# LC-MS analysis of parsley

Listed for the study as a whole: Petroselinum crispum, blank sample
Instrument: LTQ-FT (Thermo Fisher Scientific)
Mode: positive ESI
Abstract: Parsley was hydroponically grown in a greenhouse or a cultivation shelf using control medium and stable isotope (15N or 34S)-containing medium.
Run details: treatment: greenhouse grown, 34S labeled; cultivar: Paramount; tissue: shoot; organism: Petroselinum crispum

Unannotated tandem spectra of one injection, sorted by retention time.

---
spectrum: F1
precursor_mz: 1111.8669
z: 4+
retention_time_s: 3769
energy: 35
peak_mz: [591.8959,639.2786,648.4055,695.9677,704.7927,705.5228,810.4277,859.3792,1012.7960,1363.6298,1364.2325,1408.6198,1518.5497,1519.4468,1574.9094]
int: [6,5,18,11,24,5,5,9,15,10,16,9,100,19,8]

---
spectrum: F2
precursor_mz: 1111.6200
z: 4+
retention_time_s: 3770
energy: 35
peak_mz: [386.1365,394.9716,397.2536,470.3602,473.2097,746.1694,787.0873,903.1505,911.5233,1026.6682,1075.2622,1079.4062,1092.8287,1094.0874,1363.7855,1517.9149,1574.8475]
int: [20,38,16,25,24,16,16,33,48,26,20,24,100,34,82,39,29]

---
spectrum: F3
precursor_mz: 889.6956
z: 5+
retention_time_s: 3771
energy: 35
peak_mz: [648.3290,696.0353,704.9744,736.9026,759.6679,785.7309,988.7737,990.8430,1006.9717,1012.5984,1013.4780,1045.2925,1050.4492,1087.9187]
int: [22,7,62,11,4,5,7,4,7,100,29,7,23,7]

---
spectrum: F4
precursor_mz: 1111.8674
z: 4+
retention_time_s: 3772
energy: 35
peak_mz: [591.8790,648.3987,695.8721,696.8273,704.8766,820.7892,850.5389,859.7322,1012.6421,1050.6531,1234.9841,1295.8694,1363.8461,1408.6542,1470.1617,1518.2775,1518.9642,1550.2588,1574.6338]
int: [21,12,8,7,58,4,4,12,23,5,5,6,19,15,8,100,89,6,5]

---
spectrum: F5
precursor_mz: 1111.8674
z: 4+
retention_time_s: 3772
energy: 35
peak_mz: [648.5414,696.1249,704.7875,705.4084,706.0309,859.7034,1013.3157,1014.0583,1364.5073,1365.1663,1365.8796,1408.9005,1409.7964,1519.5798,1520.4906]
int: [19,8,23,18,9,7,16,10,5,10,6,7,5,100,74]

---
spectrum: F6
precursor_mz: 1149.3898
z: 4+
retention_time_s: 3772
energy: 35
peak_mz: [770.6000,820.2124,826.8384,827.5538,876.3728,877.0835,905.4476,912.0981,925.9404,926.6263,952.7501,953.5444,961.3840,962.2324,1335.0571,1335.9781,1370.1046,1370.9836,1371.7823,1420.0652,1420.7863,1421.5573,1469.4926,1470.4125,1526.2078,1526.8380,1609.5223,1610.2811,1674.1107]
int: [14,5,11,15,18,23,5,7,20,31,5,5,39,61,66,100,6,40,21,23,28,10,10,22,5,10,5,7,7]

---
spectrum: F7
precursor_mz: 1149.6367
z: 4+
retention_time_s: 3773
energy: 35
peak_mz: [687.5031,705.0371,761.7223,762.5471,770.6992,771.6080,826.9872,827.6241,869.2213,870.0464,876.7290,877.5795,896.8831,905.7272,912.3307,926.2441,927.2949,953.6725,961.7291,962.7097,1334.9661,1335.9523,1336.7278,1370.6484,1371.3595,1372.1187,1420.1813,1421.0482,1421.6947,1469.9800,1470.7711,1471.4293,1526.4788,1527.4840,1584.0597,1610.1162]
int: [6,4,5,5,18,5,13,14,5,5,27,10,5,7,7,31,16,5,57,41,20,100,21,5,38,19,9,34,20,9,20,7,6,15,6,5]

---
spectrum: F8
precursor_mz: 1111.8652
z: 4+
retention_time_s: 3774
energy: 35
peak_mz: [639.7229,648.2804,648.9138,649.5780,696.2063,704.8397,705.5270,859.7480,1013.1437,1013.8209,1051.5811,1365.2191,1366.1376,1408.7220,1409.6703,1518.7103,1519.6764,1520.5360,1576.0149,1577.1199]
int: [4,13,10,4,7,20,31,8,7,24,6,11,9,8,7,11,100,73,5,9]

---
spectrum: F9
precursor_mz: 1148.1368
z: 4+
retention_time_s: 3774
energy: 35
peak_mz: [714.1395,770.6348,818.1731,820.1483,826.9529,827.6188,867.6124,876.4127,877.2045,905.1576,925.8688,926.5492,938.9636,952.6178,953.6128,961.3658,962.1567,1335.0343,1335.8741,1336.9015,1370.0931,1371.0477,1371.9342,1419.6520,1420.2699,1421.0394,1469.6260,1470.3101,1471.0101,1526.0958,1527.0652,1609.6370,1610.7373]
int: [6,20,4,6,21,15,4,16,26,9,21,34,4,5,4,28,65,73,100,9,7,51,15,6,22,42,13,19,10,8,17,5,4]

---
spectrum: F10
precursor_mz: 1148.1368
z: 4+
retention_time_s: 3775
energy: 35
peak_mz: [770.5757,820.5673,826.7928,827.5244,868.4396,876.6610,877.5522,905.2000,912.6716,926.3302,927.2144,961.7302,962.6307,1335.2653,1336.1881,1371.1376,1371.9351,1420.0726,1420.9564,1421.9225,1470.8351,1526.4839,1527.3461,1610.0175,1674.1931]
int: [11,5,8,23,4,33,16,6,5,35,9,48,25,48,100,33,29,7,46,10,30,8,11,4,5]

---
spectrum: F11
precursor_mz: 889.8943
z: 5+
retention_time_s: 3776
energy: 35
peak_mz: [591.6303,648.2859,648.9359,673.0723,704.8914,737.0063,793.5468,850.1830,907.1210,988.6860,1012.9131,1013.8767,1045.4575,1050.3138,1050.9197,1060.4480,1088.1621,1125.8545,1364.7534]
int: [6,14,8,6,70,9,9,5,6,12,100,9,11,9,8,4,8,7,4]

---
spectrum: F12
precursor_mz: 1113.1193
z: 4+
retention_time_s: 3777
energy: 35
peak_mz: [648.5863,696.2211,705.0844,705.9897,860.1462,1013.1859,1013.8840,1365.5160,1408.7441,1409.7377,1519.1003,1520.0511,1520.8849,1577.0863]
int: [16,5,30,8,5,6,18,12,5,5,26,100,23,4]

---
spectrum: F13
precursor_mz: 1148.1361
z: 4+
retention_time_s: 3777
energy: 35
peak_mz: [687.5740,770.3641,771.1663,820.2145,827.1787,869.2734,870.0090,876.4083,877.1936,905.1976,912.0919,917.1388,926.1866,926.9904,961.7025,962.5839,963.3385,1335.0306,1335.9486,1370.2800,1371.2330,1420.5085,1421.3276,1469.2150,1470.1399,1471.0013,1526.1200,1527.0187,1583.2458,1609.5148,1610.3469]
int: [5,11,8,6,26,4,5,21,24,9,6,6,42,7,71,20,4,74,100,17,55,46,14,4,30,7,9,11,6,5,7]

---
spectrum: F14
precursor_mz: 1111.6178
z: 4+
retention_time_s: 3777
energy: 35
peak_mz: [433.2751,465.9445,548.9775,681.1617,704.8817,950.3854,978.2949,1082.6715,1093.5371,1518.2423]
int: [97,41,41,24,93,73,41,61,41,100]

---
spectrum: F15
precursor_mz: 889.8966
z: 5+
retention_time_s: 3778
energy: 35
peak_mz: [592.1362,639.2589,648.3355,649.0684,695.9227,704.8001,705.4150,737.0599,785.8862,793.5684,988.6640,989.6414,1007.1431,1012.8668,1045.4124,1050.2512,1050.8652]
int: [5,5,14,6,5,44,8,13,5,10,9,4,6,100,4,6,10]

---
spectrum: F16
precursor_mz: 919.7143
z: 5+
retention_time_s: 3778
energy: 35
peak_mz: [623.0388,624.0562,686.5806,687.4288,688.2025,704.9879,714.0142,743.9495,761.6265,762.3684,770.5561,817.8302,818.4857,827.0707,857.3090,858.2175,867.3813,868.2508,876.5794,890.8455,925.8816,926.6193,938.4521,939.4072,947.7151,952.6901,961.8530,962.8470,980.4083,995.5655,1017.6647,1018.4058,1138.3987,1334.7643,1335.6276,1420.2040]
int: [35,20,27,34,27,23,28,26,47,30,27,23,35,56,27,24,30,28,75,58,18,31,37,72,18,26,95,25,40,39,18,38,59,19,100,20]

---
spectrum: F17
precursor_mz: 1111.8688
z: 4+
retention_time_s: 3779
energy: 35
peak_mz: [639.2079,648.4071,682.1865,696.2078,704.9037,859.4357,901.8976,948.9019,1000.0007,1067.4716,1092.8022,1094.3889,1363.7390,1408.8778,1486.3734,1518.3131,1574.8326]
int: [6,16,8,5,28,10,5,7,6,6,6,4,19,8,5,100,12]

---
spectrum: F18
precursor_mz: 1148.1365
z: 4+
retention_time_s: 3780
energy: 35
peak_mz: [661.1193,725.9833,755.0674,761.7464,762.6060,770.2983,826.8942,848.3743,867.7289,869.5618,876.4602,911.7516,916.8861,926.0536,961.5078,996.1300,1045.3713,1103.7460,1129.9436,1137.3135,1249.9033,1250.5430,1334.2648,1369.8051,1372.7687,1419.2714,1425.0854,1452.3185,1468.7651,1525.2374,1609.4650]
int: [5,4,7,12,6,15,19,7,23,8,37,7,7,15,25,6,5,8,5,4,6,5,100,30,5,41,7,8,25,11,5]

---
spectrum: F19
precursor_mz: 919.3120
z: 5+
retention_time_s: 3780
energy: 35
peak_mz: [686.4506,687.2695,704.7298,705.3848,713.7516,761.4981,770.3630,793.2592,817.7404,818.5826,826.8679,857.5686,867.5452,876.5088,890.4360,925.8201,926.4937,938.1851,939.2244,947.3096,952.5952,961.4775,962.1683,980.3574,994.7803,995.6207,1017.6432,1044.2090,1045.2131,1055.5856,1137.5151,1138.4932,1194.6729,1296.6805,1334.3369,1335.4175]
int: [45,38,29,24,32,80,32,22,58,37,67,44,68,67,69,26,26,55,81,34,28,53,40,40,76,39,44,43,42,28,66,32,23,24,51,100]

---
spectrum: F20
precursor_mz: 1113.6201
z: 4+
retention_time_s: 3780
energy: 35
peak_mz: [639.6244,648.5753,649.4924,696.1705,697.7880,705.2906,706.2235,822.5098,1013.8248,1014.5778,1036.2177,1051.4840,1052.3749,1365.7618,1519.7275,1520.6086,1521.4161,1522.5073,1577.2545]
int: [6,20,8,15,7,22,11,5,6,6,6,5,4,8,29,100,36,4,5]

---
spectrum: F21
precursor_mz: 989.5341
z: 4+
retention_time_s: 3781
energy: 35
peak_mz: [726.1165,774.5029,775.7134,802.9330,803.9498,859.3740,860.1877,861.1144,862.1149,905.3091,906.2812,908.7769,909.7649,910.4301,1067.3373,1068.4045,1069.1213,1069.7246,1070.5303,1116.8706,1117.7263,1118.6860,1139.3267,1174.0367,1174.9381,1201.7429,1202.8118,1203.6776,1204.2876,1222.3969,1238.5591,1239.6176,1240.4513,1356.6276,1357.5646,1358.4825]
int: [7,14,11,13,7,11,28,10,6,79,9,20,43,12,34,100,16,17,10,10,42,29,6,25,13,14,80,33,10,6,10,8,12,14,23,9]

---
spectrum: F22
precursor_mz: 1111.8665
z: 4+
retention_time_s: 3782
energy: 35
peak_mz: [548.9611,648.3247,690.9612,695.7943,704.9294,845.4696,859.3984,1363.9098,1413.1677,1486.3440,1518.2478]
int: [4,13,8,7,14,5,7,12,6,7,100]

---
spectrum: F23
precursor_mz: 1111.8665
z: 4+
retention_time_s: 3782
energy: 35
peak_mz: [591.9501,648.5022,705.1031,705.9119,1013.7853,1365.2321,1365.9943,1408.7620,1519.1597,1520.2133]
int: [5,12,29,5,18,6,6,5,11,100]

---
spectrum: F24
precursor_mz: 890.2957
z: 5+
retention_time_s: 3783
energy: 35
peak_mz: [591.6371,639.6083,648.3359,649.0252,696.0066,704.7947,705.4977,736.8306,737.6368,794.3941,988.4841,989.5810,1007.2775,1012.8872,1013.5881,1015.0696,1046.0144,1050.6294,1051.3403,1088.2019]
int: [7,5,27,5,14,58,26,5,8,6,9,9,5,100,63,4,5,13,13,6]

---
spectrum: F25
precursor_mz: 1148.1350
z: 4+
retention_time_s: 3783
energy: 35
peak_mz: [622.4250,686.5803,756.5758,762.1481,763.0195,763.7187,770.4406,798.7659,804.5059,819.8514,823.5841,826.8937,844.3873,876.4368,896.2423,910.5460,926.0027,952.7906,961.5535,1034.7214,1067.5857,1071.5383,1085.3237,1103.7908,1172.6685,1247.3319,1334.1823,1334.9504,1358.6769,1369.6764,1419.4166,1468.8258,1477.3280,1525.3229,1581.9396,1609.6287]
int: [6,17,7,14,8,14,27,8,7,6,5,33,8,96,5,8,47,16,51,6,5,17,7,6,5,5,100,9,5,20,51,52,7,7,5,13]

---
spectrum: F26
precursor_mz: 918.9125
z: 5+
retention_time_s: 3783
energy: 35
peak_mz: [622.3828,623.0176,686.6736,691.4301,713.7982,743.1976,761.7464,772.7703,818.1119,819.8411,827.2221,867.3895,876.5790,889.9861,926.0803,938.0474,938.9849,946.7000,952.1486,961.5266,963.7431,979.7737,994.5205,995.5215,1017.8989,1044.3190,1046.0491,1062.3418,1073.2860,1137.3397,1194.0665,1195.8245,1334.5377,1335.3345,1419.4343,1694.6248]
int: [100,19,48,31,42,15,36,32,50,17,56,49,59,21,48,67,43,22,24,51,41,39,15,16,17,56,16,25,19,45,43,15,86,22,24,16]

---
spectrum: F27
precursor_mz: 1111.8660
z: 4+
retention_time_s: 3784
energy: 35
peak_mz: [704.8862,859.2374,1012.4717,1050.4142,1295.7231,1363.7657,1408.6825,1518.3356]
int: [14,5,24,6,6,11,8,100]

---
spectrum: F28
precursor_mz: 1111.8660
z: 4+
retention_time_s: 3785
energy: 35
peak_mz: [648.5479,704.8968,705.5442,1013.2272,1013.9619,1365.2097,1365.9089,1408.7137,1409.6376,1519.2513,1520.1112,1521.0702]
int: [13,18,24,5,16,9,5,4,6,16,100,22]

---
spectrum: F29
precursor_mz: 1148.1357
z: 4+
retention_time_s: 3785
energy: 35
peak_mz: [400.8880,493.1497,622.3800,672.6401,713.9808,763.4297,770.3759,813.1459,818.1266,826.9581,838.6719,863.4808,876.3883,911.9154,925.9127,938.0176,961.5363,994.7275,1017.0758,1057.2281,1121.8544,1308.2817,1313.7928,1334.2367,1334.9874,1369.7990,1391.7854,1419.1810,1439.2244,1468.7682,1581.9729,1609.4139,1964.1791]
int: [5,4,12,7,5,7,4,7,21,23,4,6,14,18,34,7,27,9,5,9,4,8,5,100,5,14,8,67,8,17,4,11,10]

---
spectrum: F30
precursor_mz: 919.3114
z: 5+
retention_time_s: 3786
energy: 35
peak_mz: [623.2314,641.2756,686.7727,687.5262,690.6381,705.0937,743.4277,761.2038,761.9110,770.6558,817.9054,827.0297,856.8641,867.4118,868.1066,876.5590,890.0566,890.9107,925.9305,938.2053,939.0561,946.7324,953.0959,961.8023,979.7419,980.4592,994.8588,995.6953,1017.3815,1030.5527,1044.8784,1137.9747,1334.6415,1335.4767,1419.5917,1420.3467]
int: [24,15,34,41,17,37,20,36,32,52,35,38,23,25,19,68,31,21,21,42,49,43,23,100,19,36,29,25,25,16,36,47,41,68,16,19]

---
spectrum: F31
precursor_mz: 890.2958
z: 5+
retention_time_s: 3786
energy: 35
peak_mz: [591.6786,648.3319,649.0249,696.1445,705.0016,737.1010,737.9594,991.3210,1013.1450,1014.5516,1046.1757,1050.6418]
int: [7,17,8,5,48,9,4,4,100,5,5,10]

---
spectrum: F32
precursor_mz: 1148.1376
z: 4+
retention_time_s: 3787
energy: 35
peak_mz: [761.5615,770.4172,817.9948,820.0531,827.1019,876.4136,877.0908,905.0742,911.9440,925.9574,952.4059,961.6216,1333.9296,1334.5874,1369.9456,1370.8607,1419.4323,1420.2463,1468.6930,1469.4579,1525.5343,1526.1516,1609.8663]
int: [5,8,4,5,16,22,5,7,5,31,4,55,11,100,36,8,32,10,12,12,10,5,4]

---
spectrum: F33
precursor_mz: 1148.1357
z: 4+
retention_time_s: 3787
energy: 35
peak_mz: [687.3158,713.9627,761.4070,770.4349,812.7200,820.0393,827.0306,867.6215,869.7965,876.4138,877.1847,904.8824,905.6528,912.1129,926.1316,938.5121,952.5715,961.6302,962.6116,1137.2976,1334.3881,1335.3278,1357.7838,1369.7834,1370.5781,1419.4521,1420.3123,1469.0978,1469.9225,1525.7303,1526.6135,1582.1443,1609.7701]
int: [5,6,6,15,4,5,24,5,6,30,15,5,5,8,56,4,4,100,8,4,79,84,5,16,59,30,37,19,19,8,9,6,7]

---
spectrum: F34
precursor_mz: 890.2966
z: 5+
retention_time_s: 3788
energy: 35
peak_mz: [591.9252,639.3677,648.4908,695.8069,704.8231,705.5511,737.0965,738.0764,988.6088,989.6594,1007.2383,1012.9036,1013.6792,1050.3557,1051.0361,1364.5602]
int: [5,5,27,6,46,22,5,6,8,7,5,100,40,10,11,5]

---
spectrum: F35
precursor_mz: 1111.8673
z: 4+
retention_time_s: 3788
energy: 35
peak_mz: [591.7597,648.5481,649.3412,696.1022,704.8018,705.5297,859.7227,1013.9093,1365.4143,1408.7245,1409.7614,1519.6014,1520.4812,1576.5923]
int: [6,19,5,7,22,30,5,24,12,7,4,77,100,6]

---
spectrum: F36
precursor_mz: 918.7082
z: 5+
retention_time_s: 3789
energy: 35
peak_mz: [622.6807,623.4539,648.3224,648.9384,686.6553,687.6749,714.3094,761.4915,770.5895,817.8329,818.4774,826.9224,857.1928,867.4638,868.4332,876.3420,889.9103,890.7553,925.8104,938.6182,939.7127,946.9363,952.7502,961.6350,980.2936,995.1775,1017.6822,1045.4286,1055.4847,1073.1768,1137.2085,1138.2557,1334.7086,1335.5624,1370.9641,1466.6578]
int: [17,14,19,20,77,29,43,26,31,37,24,48,30,58,15,42,15,50,17,84,23,48,27,100,64,46,39,15,20,39,24,53,60,91,22,16]

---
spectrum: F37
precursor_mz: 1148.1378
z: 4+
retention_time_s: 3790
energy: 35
peak_mz: [686.4682,770.3710,827.0355,848.4717,867.5288,869.4963,876.3846,877.0847,905.0790,911.8507,926.0483,938.4310,952.6270,961.6213,962.6196,1251.0435,1334.4929,1335.3431,1357.9569,1370.0400,1370.7853,1419.4609,1420.1445,1420.9370,1469.2317,1469.9757,1525.7247,1526.3853,1610.4220]
int: [4,15,35,4,4,7,31,16,10,6,60,7,5,95,9,5,100,79,5,36,32,25,36,9,20,21,16,10,5]

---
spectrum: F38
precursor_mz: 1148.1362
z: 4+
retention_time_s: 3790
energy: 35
peak_mz: [686.5070,714.0698,770.4401,771.0724,820.1340,826.9463,867.8292,869.7096,876.3784,877.0513,904.8710,911.9465,926.0238,938.0962,953.1854,961.6060,1334.2308,1334.9081,1357.7684,1369.6996,1370.4565,1419.5387,1420.3298,1469.2406,1525.4515,1526.2338,1582.0477,1609.4457,1673.4862]
int: [4,6,19,6,8,28,5,5,25,16,15,7,52,10,5,100,90,89,5,29,42,67,12,34,17,6,6,6,4]

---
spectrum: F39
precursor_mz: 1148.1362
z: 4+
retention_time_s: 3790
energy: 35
peak_mz: [687.0632,704.8397,713.9991,770.5530,820.5656,827.1385,867.4943,869.6376,876.7102,904.9330,905.5804,912.0789,926.1913,927.1378,952.6985,961.4089,962.0514,962.9459,1334.6046,1335.2957,1335.9916,1357.9261,1370.1283,1370.8979,1371.8167,1419.4640,1420.1364,1420.9713,1439.4381,1469.0291,1469.9541,1470.7013,1526.0717,1526.9564,1609.4697,1673.7565]
int: [9,4,6,22,5,48,5,8,59,11,6,11,67,4,9,45,60,5,50,100,51,6,25,70,10,19,49,35,5,16,33,7,16,14,10,5]

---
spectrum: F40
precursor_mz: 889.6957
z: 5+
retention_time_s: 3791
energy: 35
peak_mz: [592.0251,639.5220,648.4578,672.9016,695.9170,704.9777,705.9072,737.0580,794.2862,909.9182,953.5115,988.6894,989.5917,991.6201,1007.3752,1012.6723,1013.3511,1014.5506,1045.9373,1050.2252,1051.0552,1060.4061,1088.1686,1363.9369,1365.2303]
int: [8,6,42,5,12,95,7,11,6,4,4,10,6,4,8,100,82,6,7,10,13,7,10,6,4]
